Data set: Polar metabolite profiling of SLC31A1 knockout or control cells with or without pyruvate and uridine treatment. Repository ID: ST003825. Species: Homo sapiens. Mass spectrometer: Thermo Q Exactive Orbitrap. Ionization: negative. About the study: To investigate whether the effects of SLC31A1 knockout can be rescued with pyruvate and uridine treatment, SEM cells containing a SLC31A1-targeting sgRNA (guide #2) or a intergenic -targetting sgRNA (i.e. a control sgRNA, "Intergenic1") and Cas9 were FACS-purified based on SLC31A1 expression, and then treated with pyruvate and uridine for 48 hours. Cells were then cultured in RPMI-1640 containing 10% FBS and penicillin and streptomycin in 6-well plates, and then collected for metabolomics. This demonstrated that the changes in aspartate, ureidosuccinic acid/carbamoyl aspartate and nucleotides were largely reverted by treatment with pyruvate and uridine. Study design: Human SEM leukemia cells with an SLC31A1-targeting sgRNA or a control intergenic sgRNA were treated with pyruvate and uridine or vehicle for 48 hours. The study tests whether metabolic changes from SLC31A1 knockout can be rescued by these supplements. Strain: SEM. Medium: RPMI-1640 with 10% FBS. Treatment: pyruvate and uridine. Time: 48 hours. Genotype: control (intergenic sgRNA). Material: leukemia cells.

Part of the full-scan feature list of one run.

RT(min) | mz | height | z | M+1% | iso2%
6.98 | 122.007 | 1.7e5 | - | - | -
6.98 | 152.083 | 1.7e5 | - | - | -
6.98 | 133.041 | 1.6e5 | - | - | -
6.98 | 229.083 | 1.5e5 | - | - | -
6.98 | 465.100 | 1.5e5 | - | - | -
6.98 | 124.040 | 1.4e5 | - | - | -
6.98 | 100.012 | 1.2e5 | - | - | -
6.98 | 182.046 | 1.2e5 | - | - | -
6.98 | 143.018 | 1.1e5 | - | - | -
6.98 | 124.988 | 1.1e5 | - | - | -
6.98 | 390.076 | 9.0e4 | - | - | -
6.98 | 505.064 | 8.3e4 | - | - | -
6.98 | 299.041 | 8.0e4 | - | - | -
6.98 | 413.085 | 7.5e4 | - | - | -
6.98 | 439.074 | 7.2e4 | - | - | -
7.00 | 289.029 | 1.1e6 | 1 | 17 | -
7.00 | 278.013 | 2.8e5 | 1 | 10 | -
7.00 | 317.052 | 2.0e5 | - | - | -
7.00 | 319.987 | 2.0e5 | - | - | -
7.00 | 385.089 | 1.7e5 | - | - | -
7.00 | 166.070 | 1.4e5 | - | - | -
7.00 | 121.041 | 1.4e5 | - | - | -
7.00 | 242.176 | 1.4e5 | - | - | -
7.00 | 405.028 | 1.4e5 | - | - | -
7.00 | 298.003 | 1.3e5 | - | - | -
7.00 | 176.028 | 1.2e5 | - | - | -
7.00 | 419.084 | 9.9e4 | - | - | -
7.00 | 390.049 | 8.9e4 | - | - | -
7.00 | 274.481 | 8.6e4 | - | - | -
7.00 | 447.059 | 8.5e4 | - | - | -
7.00 | 467.068 | 7.1e4 | - | - | -
7.02 | 495.062 | 1.2e5 | - | - | -
7.03 | 275.003 | 4.1e5 | - | - | -
7.03 | 175.013 | 1.2e5 | - | - | -
7.03 | 125.002 | 1.1e5 | - | - | -
7.05 | 380.986 | 1.3e6 | - | - | -
7.05 | 390.037 | 1.2e6 | - | - | -
7.05 | 265.056 | 1.0e6 | 1 | 11 | -
7.05 | 231.051 | 8.2e5 | 1 | 11 | -
7.05 | 275.997 | 6.9e5 | - | - | -
